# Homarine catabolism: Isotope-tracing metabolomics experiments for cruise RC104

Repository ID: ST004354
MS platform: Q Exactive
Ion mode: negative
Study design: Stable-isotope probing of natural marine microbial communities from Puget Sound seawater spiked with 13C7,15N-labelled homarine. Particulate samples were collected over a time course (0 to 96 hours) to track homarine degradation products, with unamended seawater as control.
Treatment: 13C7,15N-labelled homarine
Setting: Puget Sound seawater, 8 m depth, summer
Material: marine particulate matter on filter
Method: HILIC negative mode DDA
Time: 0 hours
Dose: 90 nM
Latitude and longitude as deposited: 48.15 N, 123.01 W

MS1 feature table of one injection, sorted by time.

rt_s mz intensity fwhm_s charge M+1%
129 375.1292 7.0e4 18 1 20
129 137.0232 2.3e4 8 - -
129 301.2017 1.6e4 13 - -
129 107.0489 1.5e4 20 - -
129 294.1789 1.4e4 32 - -
129 246.9294 1.3e4 9 - -
129 216.0758 1.2e4 12 - -
130 193.1072 3.4e4 17 - -
130 367.2120 3.2e4 24 - -
130 105.0544 3.1e4 15 - -
130 535.2894 2.2e4 21 - -
130 187.0967 1.6e4 20 - -
130 300.1924 1.4e4 11 - -
130 153.0182 1.3e4 10 - -
130 138.9093 1.2e4 15 - -
132 61.1150 8.3e4 6 - -
132 212.0545 8.0e4 11 - -
132 241.1552 2.1e4 21 - -
132 330.2030 1.5e4 9 - -
132 189.0773 1.1e4 7 - -
133 65.0132 7.3e4 7 - -
133 163.0615 3.6e4 10 - -
133 108.0554 3.2e4 8 - -
133 135.0664 2.0e4 28 - -
133 121.0394 1.7e4 7 - -
133 163.0390 1.6e4 24 - -
133 272.0183 1.5e4 11 - -
133 95.0601 1.2e4 22 - -
135 305.1237 3.2e4 11 - -
135 299.1860 2.0e4 13 - -
135 180.0326 2.0e4 20 - -
135 212.0264 1.5e4 18 - -
136 74.9894 8.1e4 18 - -
136 157.0509 2.7e4 11 - -
136 241.0712 2.4e4 27 - -
136 165.0183 1.2e4 21 - -
137 92.0203 7.6e4 18 - -
137 212.2365 2.8e4 11 - -
137 97.0282 1.8e4 17 - -
139 363.1293 2.2e4 6 - -
139 165.0911 2.0e4 9 - -
139 337.3302 1.2e4 15 - -
139 141.0183 1.2e4 12 - -
140 61.1150 8.2e4 9 - -
140 131.0701 5.4e4 12 - -
140 297.1703 4.9e4 11 - -
140 211.2789 4.6e4 11 - -
140 215.0824 4.3e4 9 - -
140 181.0861 3.6e4 9 - -
140 141.0909 2.8e4 5 - -
140 113.0595 2.2e4 11 - -
140 169.0495 2.0e4 6 - -
140 215.1395 1.6e4 12 - -
140 149.0961 1.5e4 9 - -
141 173.1173 6.7e4 6 - -
141 193.0861 4.8e4 8 - -
141 245.1026 3.7e4 6 - -
141 288.1562 3.6e4 11 - -
141 211.9113 3.0e4 12 - -
141 203.0916 2.2e4 9 - -
141 109.0646 2.0e4 8 - -
141 211.0969 1.6e4 26 - -
141 217.0712 1.5e4 9 - -
141 132.8666 1.3e4 12 - -
141 265.1570 1.3e4 18 - -
141 61.0069 1.2e4 12 - -
142 61.0168 8.5e4 8 - -
142 351.1293 8.3e4 5 - -
142 93.0000 7.2e4 18 - -
142 115.0388 5.2e4 7 - -
142 293.1504 5.2e4 5 - -
142 169.0860 4.1e4 12 - -
142 187.0603 3.6e4 9 - -
142 242.1393 3.4e4 8 - -
142 171.0657 3.1e4 8 - -
142 227.1396 2.9e4 5 - -
142 183.0653 2.8e4 7 - -
142 151.0390 2.5e4 7 - -
142 238.1274 2.4e4 11 - -
142 277.1442 2.4e4 8 - -
142 127.0388 2.3e4 15 - -
142 259.0821 2.2e4 5 - -
142 173.0453 1.9e4 21 - -
142 291.1082 1.9e4 13 - -
142 357.2140 1.7e4 9 - -
142 286.1769 1.7e4 9 - -
142 381.1913 1.7e4 40 - -
142 243.0869 1.6e4 21 - -
142 215.0552 1.6e4 17 - -
142 167.0703 1.6e4 11 - -
142 126.9038 1.5e4 53 - -
142 365.1966 1.4e4 8 - -
142 132.0191 1.3e4 26 - -
142 195.0656 1.2e4 18 - -
144 370.2342 7.5e4 4 - -
144 157.0859 7.3e4 19 - -
144 208.1097 7.1e4 7 - -
144 143.0702 7.0e4 8 - -
144 215.0992 6.1e4 8 - -
144 61.0010 5.6e4 6 - -
144 159.1016 5.4e4 6 - -
144 93.0176 5.0e4 19 - -
144 203.0553 4.6e4 4 - -
144 235.1083 3.8e4 9 - -
144 369.2502 3.7e4 6 - -
144 141.0545 3.7e4 7 - -
144 432.2460 3.0e4 6 - -
144 314.0839 2.9e4 6 - -
144 201.0761 2.8e4 8 - -
144 231.1344 2.7e4 4 - -
144 127.0752 2.6e4 12 - -
144 179.0704 2.3e4 7 - -
144 201.0399 2.2e4 5 - -
144 227.0555 2.2e4 6 - -
144 135.0803 2.0e4 9 - -
144 143.0340 1.7e4 8 - -
144 83.0489 1.3e4 8 - -
144 170.0813 1.2e4 24 - -
144 165.0547 1.2e4 21 - -
145 245.0662 7.7e4 10 - -
145 178.0262 6.3e4 7 - -
145 121.0507 5.8e4 6 - -
145 133.0508 5.6e4 7 - -
145 148.0505 5.1e4 10 - -
145 163.0616 4.5e4 6 - -
145 90.9322 1.8e4 10 - -
145 198.0780 1.5e4 18 - -
145 211.0664 1.4e4 52 - -
145 250.0363 1.3e4 8 - -
147 103.9976 1.2e4 49 - -
148 90.9700 7.8e4 41 - -
148 74.9924 7.1e4 27 - -
148 101.0343 1.2e4 29 - -
149 180.9571 3.8e4 27 - -
149 105.9346 3.6e4 39 - -
151 294.9032 3.5e4 36 - -
151 334.8957 2.3e4 48 - -
151 76.9900 1.7e4 28 - -
151 95.9844 1.2e4 14 - -
151 75.9933 1.2e4 9 - -
152 61.0167 6.9e4 5 - -
152 98.9544 5.9e4 16 - -
152 140.9644 5.4e4 21 - -
152 212.0169 3.8e4 16 - -
152 118.9407 2.5e4 51 - -
152 188.0919 1.5e4 60 - -
153 109.0093 2.8e4 22 - -
153 312.9012 1.6e4 21 - -
153 222.9141 1.6e4 20 - -
155 65.0132 7.5e4 8 - -
155 86.0234 6.2e4 84 - -
155 111.0550 5.9e4 6 - -
155 136.0504 5.9e4 9 - -
155 114.0184 4.2e4 13 - -
155 76.9867 4.2e4 4 - -
155 97.0394 3.2e4 10 - -
155 125.8990 2.2e4 56 - -
155 157.0108 1.2e4 11 - -
155 84.0271 1.2e4 17 - -
156 123.9008 4.4e4 101 - -
156 246.9293 2.2e4 46 - -
156 74.0234 1.7e4 9 - -
156 135.0551 1.3e4 32 - -
157 133.0507 5.2e4 8 - -
157 175.0616 2.7e4 17 - -
157 121.0394 2.2e4 17 - -
157 156.9421 2.0e4 35 - -
157 312.0108 1.2e4 18 - -
158 105.0445 7.8e4 9 - -
158 121.0507 6.9e4 8 - -
158 130.0398 6.1e4 8 - -
158 118.0398 5.1e4 9 - -
158 150.0662 4.6e4 9 - -
158 163.0615 4.3e4 9 - -
158 171.0667 4.3e4 8 - -
158 157.0509 4.2e4 8 - -
158 159.0665 3.8e4 8 - -
158 186.0775 3.6e4 14 - -
158 61.0360 3.5e4 24 - -
158 96.0553 3.4e4 14 - -
158 146.0712 2.7e4 13 - -
158 165.0771 1.8e4 16 - -
158 95.0601 1.5e4 12 - -
160 211.2791 4.7e4 21 - -
161 143.9144 3.4e4 25 - -
161 164.0343 1.7e4 10 - -
161 124.0003 1.5e4 41 - -
161 294.1790 1.3e4 17 - -
162 297.1525 1.4e4 9 - -
162 158.9335 1.2e4 28 - -
164 107.9219 2.3e4 10 - -
164 113.0231 1.7e4 40 - -
165 85.9983 1.5e4 41 - -
165 61.0031 1.5e4 47 - -
165 173.0453 1.2e4 10 - -
166 61.0167 8.1e4 8 - -
166 310.8774 1.7e4 20 - -
166 101.0231 1.2e4 49 - -
168 68.0128 5.7e4 10 - -
168 99.9244 5.6e4 48 - -
168 94.0285 3.9e4 25 - -
168 66.0084 3.1e4 45 - -
168 212.1297 3.0e4 8 - -
168 127.0501 1.8e4 21 - -
168 277.1441 1.5e4 7 - -
168 200.0932 1.4e4 12 - -
168 138.0297 1.1e4 13 - -
169 107.9328 1.7e4 70 - -
169 94.9917 1.2e4 9 - -
170 74.9925 6.0e4 40 - -
170 212.0172 3.5e4 40 - -
170 134.8934 3.0e4 20 - -
170 94.9124 1.5e4 17 - -
170 101.0343 1.2e4 8 - -
172 156.9953 1.9e4 38 - -
172 135.0346 1.3e4 63 - -
172 95.9843 1.2e4 37 - -
175 114.9328 4.7e4 59 - -
175 88.0390 3.5e4 49 - -
176 110.0346 4.6e4 6 - -
176 122.0347 4.1e4 14 - -
176 61.0361 4.0e4 13 - -
176 118.9256 3.7e4 36 - -
176 138.9093 2.3e4 31 - -
177 125.0344 8.0e4 39 - -
177 148.0505 4.9e4 17 - -
177 131.0351 4.4e4 18 - -
177 186.0776 3.6e4 16 - -
177 144.0556 2.2e4 31 - -
177 119.0602 1.8e4 17 - -
178 228.9313 7.5e4 138 - -
178 134.8934 2.5e4 49 - -
178 138.9403 1.4e4 55 - -
181 211.2792 4.6e4 20 - -
181 127.0024 1.5e4 31 - -
181 115.0055 1.2e4 43 - -
182 123.0551 7.0e4 21 - -
182 61.0167 5.2e4 18 - -
182 76.9867 4.5e4 10 - -
182 93.0081 2.5e4 13 - -
182 244.9053 2.5e4 61 - -
182 149.0457 2.4e4 14 - -
182 96.0077 2.1e4 35 - -
182 113.0343 2.0e4 27 - -
182 162.0775 1.6e4 13 - -
182 110.0428 1.6e4 25 - -
182 189.0772 1.5e4 16 - -
182 92.0321 1.5e4 10 - -
182 71.0125 1.2e4 22 - -
184 65.0132 5.3e4 13 - -
184 111.0550 5.2e4 13 - -
184 95.0237 4.2e4 12 - -
184 138.0660 3.6e4 9 - -
184 65.9972 3.0e4 17 - -
184 212.0257 1.9e4 37 - -
184 84.0189 1.5e4 20 - -
184 152.0454 1.3e4 25 - -
184 69.0081 1.3e4 12 - -
185 61.0174 6.6e4 12 - -
185 172.9569 3.1e4 48 - -
185 61.0256 1.7e4 79 - -
185 178.9020 1.5e4 66 - -
187 145.0508 7.7e4 12 - -
187 108.0554 3.3e4 18 - -
187 115.0500 1.4e4 28 - -
187 119.0238 1.2e4 20 - -
187 133.0588 1.1e4 9 - -
188 61.1150 7.6e4 7 - -
188 61.0166 5.6e4 11 - -
188 310.8774 1.2e4 26 - -
189 112.9843 1.6e4 27 - -
190 195.9050 2.2e4 46 - -
190 117.0544 2.1e4 33 - -
190 61.0260 1.2e4 13 - -
192 103.9976 1.6e4 55 - -
192 474.2849 1.2e4 16 - -
196 100.9448 3.3e4 169 - -
196 236.1243 2.3e4 72 - -
197 131.0351 6.9e4 6 - -
197 107.0431 6.8e4 5 - -
197 118.0398 6.6e4 6 - -
197 124.0504 6.5e4 5 - -
197 133.0508 6.2e4 6 - -
197 148.0505 5.9e4 5 - -
197 159.0664 5.1e4 6 - -
197 122.0347 5.1e4 6 - -
197 163.0615 5.0e4 7 - -
197 157.0505 4.5e4 7 - -
197 114.0183 3.6e4 7 - -
197 162.0663 3.5e4 9 - -
197 134.0711 3.3e4 11 - -
197 198.0777 3.1e4 5 - -
197 189.0771 2.2e4 9 - -
197 74.0234 1.7e4 49 - -
197 156.0555 1.5e4 22 - -
197 312.0108 1.3e4 25 - -
198 121.0282 5.2e4 6 - -
201 61.0167 7.7e4 9 - -
201 133.9905 2.8e4 16 - -
202 61.1149 7.4e4 6 - -
202 211.2783 3.7e4 33 - -
202 61.0261 1.9e4 17 - -
202 95.9842 1.4e4 16 - -
202 143.0338 1.2e4 34 - -
203 212.0175 3.4e4 13 - -
203 294.1787 1.9e4 17 - -
203 135.0664 1.7e4 10 - -
203 61.0033 1.4e4 47 - -
205 196.9098 7.0e4 29 - -
205 133.0507 4.2e4 12 - -
205 68.0128 3.5e4 8 - -
205 118.0034 3.4e4 10 - -
205 90.0084 1.6e4 24 - -
205 133.0395 1.1e4 8 - -
206 145.0508 6.4e4 16 - -
206 150.0661 4.4e4 8 - -
206 107.0238 3.3e4 21 - -
206 212.1324 3.3e4 10 - -
206 61.0015 2.4e4 19 - -
206 165.0771 1.4e4 14 - -
206 297.1526 1.2e4 13 - -
207 126.9038 2.5e4 27 - -
209 211.2790 3.5e4 8 - -
209 131.0351 3.1e4 9 - -
209 147.0665 2.7e4 13 - -
209 177.0773 2.4e4 13 - -
209 228.0693 2.1e4 150 - -
209 175.0616 1.7e4 17 - -
209 231.1344 1.4e4 41 - -
209 160.0506 1.3e4 14 - -
210 88.0471 1.3e4 38 - -
213 98.9655 2.5e4 29 - -
213 212.0253 1.8e4 59 - -
213 117.0544 1.6e4 17 - -
213 149.0457 1.3e4 12 - -
213 117.0908 1.2e4 17 - -
214 212.1311 4.3e4 76 - -
214 121.0282 3.9e4 6 - -
214 355.1870 1.1e4 27 - -
215 136.9902 2.0e4 20 - -
215 212.1243 1.6e4 13 - -
215 94.9125 1.4e4 6 - -
215 235.9530 1.2e4 13 - -
216 191.0555 1.4e4 7 - -
216 157.0107 1.3e4 57 - -
216 61.0204 1.1e4 13 - -
218 61.1149 7.2e4 20 - -
218 141.0002 7.0e4 50 - -
218 85.9983 1.2e4 41 - -
219 105.0445 8.3e4 12 - -
219 107.0431 6.2e4 4 - -
219 148.0505 4.9e4 6 - -
219 121.0507 4.8e4 13 - -
219 130.0398 4.3e4 13 - -
219 133.0507 4.0e4 7 - -
219 234.0694 3.2e4 20 - -
219 186.0776 3.2e4 12 - -
219 144.0555 2.4e4 20 - -
219 173.0447 1.8e4 45 - -
219 135.0552 1.6e4 23 - -
219 162.0775 1.5e4 13 - -
219 110.0428 1.5e4 35 - -
219 133.0587 1.4e4 20 - -
219 186.1127 1.2e4 11 - -
220 171.0667 3.1e4 21 - -
220 147.0665 2.6e4 15 - -
222 211.0664 1.2e4 22 - -
222 99.0074 1.2e4 20 - -
223 215.0552 3.0e4 43 - -
223 61.0255 1.7e4 19 - -
223 63.9912 1.4e4 13 - -
225 92.0241 7.9e4 5 - -
225 136.0504 5.1e4 27 - -
225 65.0132 4.4e4 6 - -
225 163.0615 3.7e4 12 - -
225 93.0445 3.4e4 24 - -
225 108.0190 2.1e4 11 - -
225 148.9232 1.8e4 25 - -
225 171.0289 1.8e4 22 - -
226 133.0508 3.3e4 9 - -
226 159.0664 2.4e4 15 - -
226 178.0171 1.3e4 20 - -
226 207.9443 1.3e4 55 - -
227 204.9124 3.3e4 157 - -
228 61.0360 4.8e4 11 - -
228 166.9564 4.7e4 103 - -
228 74.9924 4.6e4 22 - -
228 150.9212 2.2e4 24 - -
228 211.7862 1.6e4 27 - -
228 310.8774 1.3e4 78 - -
230 370.2343 1.6e4 15 - -
230 115.0055 1.2e4 9 - -
231 212.0177 3.7e4 35 - -
231 212.1324 3.3e4 22 - -
231 149.0597 1.8e4 59 - -
231 128.0340 1.2e4 29 - -
231 161.0444 1.2e4 14 - -
233 187.1079 3.1e4 17 - -
233 153.0182 1.9e4 21 - -
233 212.1224 1.7e4 81 - -
